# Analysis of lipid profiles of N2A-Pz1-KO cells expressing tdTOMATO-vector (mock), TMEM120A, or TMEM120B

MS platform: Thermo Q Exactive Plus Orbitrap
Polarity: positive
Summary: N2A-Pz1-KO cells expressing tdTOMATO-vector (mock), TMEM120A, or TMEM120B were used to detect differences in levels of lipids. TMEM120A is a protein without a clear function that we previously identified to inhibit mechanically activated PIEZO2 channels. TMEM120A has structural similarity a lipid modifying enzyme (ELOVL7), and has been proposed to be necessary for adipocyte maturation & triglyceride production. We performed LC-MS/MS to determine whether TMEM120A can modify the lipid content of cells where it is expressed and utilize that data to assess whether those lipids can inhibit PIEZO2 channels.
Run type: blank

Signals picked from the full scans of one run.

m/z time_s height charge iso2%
400.3781 618 5.9e4 1 -
313.2732 619 2.0e5 1 -
357.3835 622 1.0e5 1 -
371.3992 623 8.4e4 1 -
305.2474 623 7.8e4 - -
364.3416 626 9.5e4 1 -
440.4095 631 8.7e5 1 -
621.3100 631 8.8e4 - -
628.1943 634 9.9e5 1 32
331.2839 636 2.5e5 1 -
348.2741 636 6.2e4 1 -
348.3105 636 1.7e5 1 -
349.2370 636 6.3e4 - -
353.2658 637 4.0e5 1 -
305.2640 637 6.9e4 - -
327.3366 640 9.3e4 1 -
304.2607 641 3.6e5 - -
314.3050 641 1.5e5 1 -
303.2891 641 8.4e4 - -
320.3156 641 6.0e4 1 -
337.2709 650 7.9e4 1 -
408.3081 657 1.7e5 - -
355.2839 657 6.1e4 1 -
323.2944 657 6.7e4 - -
395.2765 658 5.9e4 1 -
328.3207 667 9.7e4 1 -
353.2659 668 3.2e5 1 -
305.2447 668 8.1e4 1 -
568.1913 669 1.0e5 1 25
702.2129 671 1.1e6 1 41
473.4310 671 2.1e5 1 5
487.4466 672 1.7e5 1 6
431.3840 672 1.2e5 - -
730.2441 672 5.6e4 1 37
436.3993 673 6.3e4 - -
306.2763 675 8.7e4 - -
351.3229 678 1.9e5 1 -
907.3489 683 6.3e4 1 24
903.3969 684 6.3e4 - -
973.4751 684 5.9e4 - -
383.2130 685 1.1e5 1 -
885.3667 685 9.5e4 1 21
431.2453 685 6.4e4 1 38
393.1692 685 6.3e4 - -
343.2838 685 6.2e4 - -
301.2109 685 3.8e5 1 -
478.1773 686 1.3e5 1 23
902.3936 686 1.0e5 - -
972.4717 686 9.1e4 - -
398.2321 686 8.5e4 1 -
335.2551 686 7.1e4 - -
332.2918 686 2.1e5 1 -
310.3099 687 5.6e5 1 -
355.3678 687 9.1e4 1 -
402.3381 687 8.0e4 1 -
359.3151 687 6.4e5 1 -
341.3045 687 2.4e5 1 -
404.3729 687 7.1e4 - -
381.2969 688 9.7e5 1 -
407.2933 688 8.2e4 1 -
376.3416 688 5.8e5 1 2
355.2837 688 7.8e4 1 -
437.2868 689 5.9e5 1 -
460.3626 689 4.6e5 1 4
488.3941 689 1.3e5 1 -
432.3315 690 2.6e6 1 3
503.4131 690 1.5e5 1 -
392.3728 690 7.0e4 - -
446.3470 690 6.4e4 1 -
502.4097 692 5.2e5 - -
516.4255 692 2.0e5 1 -
311.2939 697 3.8e5 1 -
351.2865 697 3.7e5 1 -
342.3362 699 9.0e4 - -
356.2790 700 1.5e5 - -
358.3073 701 9.2e4 - -
336.3254 703 2.6e5 1 -
776.2310 704 1.1e6 1 49
642.2093 705 1.5e5 1 38
422.3257 705 7.8e4 - -
804.2622 705 7.0e4 - -
464.3727 706 2.9e5 - -
492.4039 706 2.5e6 1 6
478.3883 707 3.2e6 1 5
391.2835 707 6.1e6 1 3
413.2654 707 1.1e6 1 3
423.3073 707 1.9e5 - -
429.2096 707 8.5e4 - -
436.3414 708 6.8e5 1 -
418.3519 708 2.0e5 - -
383.3148 708 1.9e5 1 -
407.2276 708 1.4e5 1 10
494.3323 708 7.2e4 1 -
351.3253 709 6.1e4 - -
445.4074 709 5.8e4 - -
424.2542 710 1.2e5 1 11
465.3761 710 9.8e4 1 -
474.4420 710 6.9e4 - -
458.4196 710 1.7e6 - -
393.2964 710 9.6e5 - -
372.3182 710 9.5e5 1 -
416.3726 710 5.6e5 1 4
402.3570 710 8.9e4 - -
365.3020 711 9.4e5 1 3
360.3465 711 8.0e4 - -
430.3884 711 6.0e4 - -
371.3149 712 3.7e6 - -
388.3415 712 1.1e6 1 -
459.4230 712 5.1e5 1 -
444.4040 712 1.9e5 - -
343.3200 712 8.1e4 - -
325.3095 712 1.5e6 1 3
472.4353 712 1.3e6 1 -
468.4404 712 6.4e5 1 7
394.3000 712 2.2e5 - -
388.3778 712 2.0e5 1 -
327.2888 718 7.7e4 - -
552.1960 722 1.8e5 - -
312.3254 725 1.6e5 - -
405.2992 725 1.3e5 1 -
553.1958 726 6.2e4 - -
373.2730 726 6.1e4 - -
494.5650 727 1.7e5 1 10
612.1624 728 1.9e5 - -
614.1588 728 5.8e4 1 -
541.4284 729 9.3e5 - -
370.3673 729 8.8e4 - -
398.3733 730 2.5e5 - -
376.2968 730 1.6e5 - -
426.4489 730 1.5e5 - -
402.3933 730 5.7e4 - -
850.2494 731 1.1e6 1 56
369.3831 731 3.3e5 1 -
697.6567 731 1.3e5 1 -
439.4613 731 1.2e5 1 -
613.1623 731 1.1e5 - -
364.2325 731 7.6e4 - -
338.3410 731 2.0e7 1 -
383.3987 731 2.0e6 1 4
425.4456 731 5.4e5 - -
411.4300 731 1.8e5 1 -
542.4315 731 1.7e5 1 -
321.3145 731 1.5e5 1 -
442.3259 731 5.8e4 - -
360.3228 732 6.0e6 1 3
540.4250 732 2.8e6 - -
399.3766 732 6.2e4 - -
675.6748 733 2.8e5 1 14
854.2452 733 1.6e5 1 17
397.4144 733 1.3e5 1 -
340.3475 734 5.3e5 - -
330.2455 734 9.0e4 - -
878.2806 734 7.5e4 1 65
393.3693 734 1.1e5 1 -
396.3941 734 6.3e4 1 -
321.2392 735 7.3e4 - -
363.2859 735 5.9e4 - -
329.2420 736 4.5e5 - -
716.2277 736 1.7e5 1 40
465.3177 736 9.1e5 1 4
383.3147 736 1.5e5 1 -
411.2448 736 1.2e5 - -
460.3623 737 5.4e6 1 4
488.3937 737 6.8e5 1 6
516.4251 737 2.2e5 1 -
474.3780 737 9.8e4 - -
530.4407 738 9.5e5 1 7
454.4610 738 6.9e4 1 -
384.3827 739 7.9e4 - -
367.3563 739 1.1e5 1 -
544.4562 740 3.6e5 1 -
379.3175 743 2.3e5 1 -
340.3283 743 6.8e4 - -
508.4263 744 1.3e5 - -
339.3252 745 2.8e5 - -
465.3760 745 1.7e5 - -
450.3569 745 7.5e4 - -
419.3148 747 4.1e6 1 -
506.4197 747 2.2e6 1 -
441.2967 747 8.5e5 1 -
464.3726 747 5.7e5 - -
409.3281 747 9.2e4 - -
522.4420 748 1.1e5 1 -
369.3356 748 1.1e5 1 -
687.1813 749 5.9e4 - -
520.4353 750 1.6e6 1 -
686.1810 751 1.0e5 - -
478.3673 751 2.2e5 1 8
626.2145 753 2.0e5 - -
952.2996 754 6.3e4 1 63
924.2685 755 8.8e5 1 72
627.2147 755 9.7e4 1 28
353.3407 756 7.5e5 1 3
416.4092 756 9.8e4 1 -
393.3331 756 4.0e5 - -
434.3336 756 8.4e4 - -
522.5965 757 5.3e5 1 -
388.3778 757 7.2e4 1 -
431.1781 758 3.2e5 1 5
394.3366 758 9.7e4 1 -
421.3281 758 8.1e4 1 -
399.3462 759 1.5e5 - -
433.3301 759 2.7e5 - -
455.3124 760 6.0e4 - -
408.3101 761 6.7e4 - -
792.2445 762 6.3e4 1 -
790.2468 763 1.4e5 - -
791.2474 764 8.8e4 - -
501.3891 765 6.7e4 1 -
341.3601 766 1.3e5 - -
638.4324 768 1.4e5 - -
801.5513 768 1.4e5 1 16
652.4480 769 1.6e5 1 15
362.3386 769 1.1e5 - -
340.3568 769 5.4e5 - -
639.4358 769 6.6e4 - -
551.3279 771 1.2e5 1 -
388.3542 771 9.6e4 - -
366.3724 773 3.8e5 1 4
462.1459 773 6.7e4 - -
998.2874 775 7.1e5 1 84
568.4563 775 1.5e6 1 6
554.4407 775 1.0e6 1 6
412.4142 776 1.0e5 1 -
528.4981 776 2.1e5 1 7
445.4076 776 9.9e4 - -
514.4824 777 2.7e5 1 6
760.1999 777 8.9e4 1 -
427.3776 777 3.4e5 1 -
449.3594 777 1.2e5 - -
444.4041 778 3.5e5 - -
700.2331 779 1.4e5 1 -
531.4072 779 7.7e4 1 -
435.4166 779 1.4e5 - -
550.6278 782 5.9e5 1 -
548.4667 783 1.1e6 1 -
469.3282 783 4.3e5 - -
447.3462 783 2.6e6 1 4
534.4511 783 1.3e6 1 -
426.3652 783 1.1e5 1 -
526.4824 783 8.6e4 - -
426.4298 783 7.1e4 - -
864.2655 784 1.1e5 1 56
512.4668 784 1.5e5 - -
470.3315 784 1.3e5 1 -
381.3720 784 1.2e5 1 -
550.4733 784 8.0e4 - -
409.4034 784 6.3e4 1 -
425.3618 785 3.7e5 - -
536.4577 785 9.7e4 - -
398.3411 786 9.8e4 - -
357.3357 788 8.8e4 - -
383.3513 788 9.0e4 - -
737.6027 788 6.5e4 1 -
1072.3063 791 5.9e5 1 97
1077.3024 792 9.2e4 - -
834.2187 794 5.7e4 - -
774.2520 799 1.0e5 - -
775.2525 800 6.9e4 1 -
368.3881 802 1.2e5 - -
938.2843 802 9.5e4 1 69
479.3722 804 6.8e4 - -
536.1648 805 3.0e5 1 24
1146.3252 805 5.0e5 1 105
582.4721 813 5.6e5 1 7
848.2709 817 7.8e4 1 52
409.4035 818 8.0e4 - -
1012.3033 818 7.8e4 1 87
477.4637 818 7.4e4 - -
454.4613 819 8.1e4 1 -
423.4191 820 6.1e4 1 -
468.4770 822 6.8e4 - -
451.4503 822 6.1e4 1 -
610.1834 826 8.9e5 1 30
492.4404 831 1.2e5 1 -
475.3776 831 7.4e4 - -
922.2896 831 7.0e4 1 63
765.6340 831 7.4e4 1 16
1086.3222 831 6.4e4 1 98
638.6550 834 2.4e5 1 10
422.3987 834 7.0e4 1 -
624.6394 835 2.0e5 1 -
537.5348 836 3.9e5 1 8
489.3932 837 2.1e5 1 -
559.5168 837 7.0e4 - -
688.1963 840 6.3e4 1 -
676.5865 840 7.5e4 1 -
1160.3407 841 5.8e4 - -
360.3230 842 2.4e5 - -
1162.3396 842 6.3e4 - -
684.2018 842 1.0e6 1 37
529.4609 842 3.7e5 1 -
690.6020 842 6.8e4 - -
1161.3414 844 6.3e4 - -
764.5726 845 4.6e6 1 14
663.4526 845 4.3e6 1 12
750.5572 845 3.7e6 1 -
709.5137 845 2.5e5 1 -
753.5669 845 9.6e4 - -
680.4790 846 1.0e6 1 11
736.5416 846 2.7e5 1 17
514.5552 846 7.0e4 1 -
519.5107 846 6.4e4 1 -
694.4945 846 5.7e4 - -
624.2352 846 1.4e5 1 32
708.5102 847 4.8e5 - -
685.4343 847 3.2e5 1 -
528.5345 847 6.7e4 - -
752.5638 847 5.0e5 - -
558.5085 848 7.7e4 - -
465.4660 849 7.9e4 - -
496.5081 850 8.8e4 - -
500.4667 853 6.0e4 1 -
510.5239 854 5.8e4 1 -
761.2179 855 2.2e5 1 -
767.7260 855 9.4e4 2 -
728.6024 855 5.9e4 - -
758.2205 856 9.8e5 1 48
767.2257 856 6.5e4 - -
666.6861 858 2.5e5 1 -
572.5241 859 6.6e4 1 -
652.6706 859 2.0e5 1 -
714.5868 859 6.0e4 1 -
565.5659 860 4.4e5 1 -
698.2539 860 3.7e5 1 42
558.4332 860 6.3e4 1 -
804.2353 861 7.8e4 2 -
587.5458 861 7.2e4 1 -
642.5268 865 5.8e4 - -
574.4456 865 6.6e4 1 -
841.2445 866 9.4e4 2 -
832.2393 868 7.6e5 1 58
572.4488 869 6.0e4 - -
551.5028 871 5.6e4 - -
586.5398 871 1.8e5 - -
878.2539 872 8.6e4 2 -
591.4952 872 7.2e4 1 -
772.2725 873 1.8e5 1 -
756.6336 873 9.8e4 - -
880.2532 874 1.3e5 2 -
538.5552 874 8.2e4 - -
774.2698 874 7.5e4 - -
918.2619 876 6.1e4 - -
906.2580 877 4.9e5 1 64
915.2634 877 8.0e4 2 -
680.7019 879 5.9e4 1 -
593.5970 879 1.5e5 - -
694.7176 879 7.2e4 1 -
552.5705 880 5.7e4 - -
952.2726 881 7.6e4 2 -
594.6005 881 7.5e4 - -
846.2912 881 7.0e4 - -
604.5652 883 1.5e5 1 -
955.2711 883 6.9e4 2 -
591.5086 883 6.1e4 1 -
618.5809 883 3.7e5 1 10
476.4172 883 3.3e5 1 -
590.5497 883 1.4e5 1 -
548.5030 884 1.7e7 1 8
576.5340 884 1.8e6 1 -
553.4580 884 1.3e6 1 -
531.4766 884 3.6e5 1 7
419.3511 884 2.8e5 1 -
980.2765 884 2.2e5 1 80
990.7816 884 1.7e5 - -
562.5183 885 2.4e5 1 -
589.5293 885 6.0e4 - -
475.4139 885 1.0e6 - -
555.4647 886 1.1e5 - -
991.2813 886 1.4e5 2 -
989.7822 886 1.3e5 2 -
984.2736 886 6.4e4 1 -
989.2818 886 6.1e4 - -
578.5408 887 1.4e5 - -
622.5393 887 5.6e4 - -
594.5083 887 1.7e5 1 -
409.2368 888 1.0e5 - -
650.0043 888 1.0e5 1 -
564.4976 888 1.1e5 1 -
551.4424 889 1.1e5 - -
784.6648 889 7.6e4 1 -
628.5499 889 1.9e5 - -
614.5707 890 2.8e5 1 16
529.4609 890 1.4e6 1 -
1026.2913 890 6.4e4 2 -
579.5337 891 8.7e4 1 -
619.5262 891 8.1e4 - -
1054.2953 891 1.2e5 1 85
629.5536 891 7.4e4 - -
1065.7998 892 1.0e5 - -
574.5182 892 6.6e4 - -
531.4675 892 9.7e4 - -
1063.8011 893 1.1e5 2 -
1066.2998 894 7.4e4 - -
598.6488 894 6.1e4 - -
580.6018 894 7.5e4 - -
1101.3103 895 1.2e5 2 -
679.4296 896 2.4e5 1 10
1100.8106 896 9.6e4 - -
1128.3142 897 6.8e4 1 104
